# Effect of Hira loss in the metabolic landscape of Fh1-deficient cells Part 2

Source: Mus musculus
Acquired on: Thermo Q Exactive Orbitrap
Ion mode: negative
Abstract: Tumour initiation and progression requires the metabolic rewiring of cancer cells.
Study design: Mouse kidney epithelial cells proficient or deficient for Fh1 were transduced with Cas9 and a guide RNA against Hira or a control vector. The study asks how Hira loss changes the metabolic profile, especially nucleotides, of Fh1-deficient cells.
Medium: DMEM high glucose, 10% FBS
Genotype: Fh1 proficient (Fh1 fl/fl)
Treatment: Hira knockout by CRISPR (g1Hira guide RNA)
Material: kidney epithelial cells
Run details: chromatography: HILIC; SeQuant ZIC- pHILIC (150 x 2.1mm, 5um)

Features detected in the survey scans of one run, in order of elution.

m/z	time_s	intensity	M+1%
429.184	1353	1.6e5	38
75.009	1355	2.4e5	-
73.030	1356	7.9e5	-
89.025	1357	7.5e5	-
118.918	1357	7.3e4	-
96.970	1361	7.3e5	-
84.009	1362	5.4e5	-
96.009	1364	2.8e5	-
129.056	1366	3.8e5	-
73.030	1373	7.8e5	-
87.009	1373	3.9e5	-
142.051	1373	9.1e4	-
84.009	1375	5.0e5	-
96.009	1376	3.0e5	-
98.025	1381	7.4e5	-
87.009	1381	3.8e5	-
89.025	1383	7.7e5	-
85.030	1384	4.5e5	-
106.041	1384	8.5e4	-
84.009	1385	5.2e5	-
73.030	1387	7.8e5	-
84.009	1389	5.2e5	-
98.025	1392	7.1e5	-
73.030	1393	7.8e5	-
94.981	1398	9.3e5	-
96.009	1399	3.3e5	-
75.009	1399	2.3e5	-
106.041	1399	1.2e5	-
83.025	1399	1.1e5	-
87.009	1401	4.0e5	-
117.019	1402	5.5e5	-
194.906	1402	9.8e4	-
73.030	1408	7.6e5	-
87.009	1408	3.8e5	-
84.009	1409	5.1e5	-
98.025	1413	7.2e5	-
87.009	1413	3.6e5	-
85.030	1421	4.6e5	6
219.184	1421	9.0e4	-
73.030	1423	8.2e5	-
98.025	1425	7.0e5	-
89.025	1426	7.2e5	-
87.009	1427	4.0e5	-
94.981	1429	9.3e5	-
98.025	1430	6.8e5	-
85.030	1434	4.4e5	-
80.965	1434	2.8e5	-
84.009	1435	5.1e5	-
102.064	1440	5.1e5	-
98.025	1443	7.0e5	-
75.009	1444	2.3e5	-
219.139	1446	7.1e4	-
117.019	1450	4.7e5	-
84.009	1450	4.7e5	-
85.030	1450	4.3e5	-
89.025	1452	6.7e5	-
83.025	1452	1.1e5	-
128.036	1455	8.0e5	-
85.030	1457	4.5e5	-
80.965	1457	2.7e5	-
73.030	1458	8.0e5	-
84.009	1460	4.8e5	-
102.064	1460	4.7e5	-
117.019	1462	4.8e5	-
73.030	1464	8.2e5	-
129.056	1465	3.5e5	-
73.030	1471	8.3e5	-
84.009	1471	5.0e5	5
98.025	1472	7.1e5	-
75.009	1476	2.2e5	-
85.030	1482	4.8e5	-
84.009	1486	4.6e5	-
80.965	1487	2.8e5	-
102.064	1488	4.4e5	-
219.139	1488	8.2e4	-
73.030	1491	8.4e5	-
